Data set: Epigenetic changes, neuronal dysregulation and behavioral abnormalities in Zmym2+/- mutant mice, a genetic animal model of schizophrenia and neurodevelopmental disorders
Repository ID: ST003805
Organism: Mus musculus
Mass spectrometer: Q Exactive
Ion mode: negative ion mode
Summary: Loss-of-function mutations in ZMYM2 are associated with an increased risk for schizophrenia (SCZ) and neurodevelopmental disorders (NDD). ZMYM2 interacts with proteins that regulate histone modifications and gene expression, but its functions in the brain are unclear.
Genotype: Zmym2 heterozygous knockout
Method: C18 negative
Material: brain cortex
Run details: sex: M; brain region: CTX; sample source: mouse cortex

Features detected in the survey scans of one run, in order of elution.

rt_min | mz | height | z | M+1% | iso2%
16.46 | 218.960 | 2.6e5 | - | - | -
16.47 | 294.182 | 1.0e6 | - | - | -
16.47 | 134.900 | 7.5e5 | - | - | -
16.47 | 134.889 | 7.1e5 | - | - | -
16.48 | 307.194 | 3.1e5 | - | - | -
16.48 | 337.205 | 4.2e5 | - | - | -
16.49 | 161.913 | 2.0e6 | - | - | -
16.49 | 150.014 | 3.5e5 | - | - | -
16.49 | 149.968 | 3.4e5 | - | - | -
16.49 | 411.241 | 3.6e5 | - | - | -
16.49 | 393.185 | 2.7e5 | - | - | -
16.49 | 83.025 | 2.6e5 | - | - | -
16.50 | 134.910 | 3.1e5 | - | - | -
16.51 | 149.976 | 5.2e5 | - | - | -
16.52 | 134.890 | 6.2e5 | - | - | -
16.53 | 150.991 | 1.7e6 | - | - | -
16.54 | 341.195 | 3.8e5 | - | - | -
16.54 | 328.183 | 3.0e5 | - | - | -
16.56 | 134.000 | 2.5e6 | - | - | -
16.56 | 150.991 | 2.4e6 | - | - | -
16.56 | 122.976 | 2.3e6 | - | - | -
16.56 | 149.989 | 1.8e6 | - | - | -
16.56 | 149.988 | 1.7e6 | - | - | -
16.56 | 134.890 | 7.9e5 | - | - | -
16.56 | 146.960 | 4.4e5 | - | - | -
16.56 | 149.980 | 3.9e5 | - | - | -
16.56 | 116.925 | 3.5e5 | - | - | -
16.56 | 109.000 | 2.6e5 | - | - | -
16.57 | 83.025 | 1.7e6 | - | - | -
16.57 | 90.009 | 1.1e6 | - | - | -
16.57 | 150.006 | 3.7e5 | - | - | -
16.60 | 134.000 | 2.1e6 | - | - | -
16.60 | 134.899 | 7.2e5 | - | - | -
16.61 | 149.989 | 1.1e6 | - | - | -
16.61 | 136.898 | 6.4e5 | - | - | -
16.62 | 340.203 | 1.8e6 | - | - | -
16.62 | 134.890 | 6.7e5 | - | - | -
16.62 | 309.280 | 6.2e5 | 1 | 34 | -
16.62 | 321.210 | 5.6e5 | - | - | -
16.63 | 150.004 | 3.1e5 | - | - | -
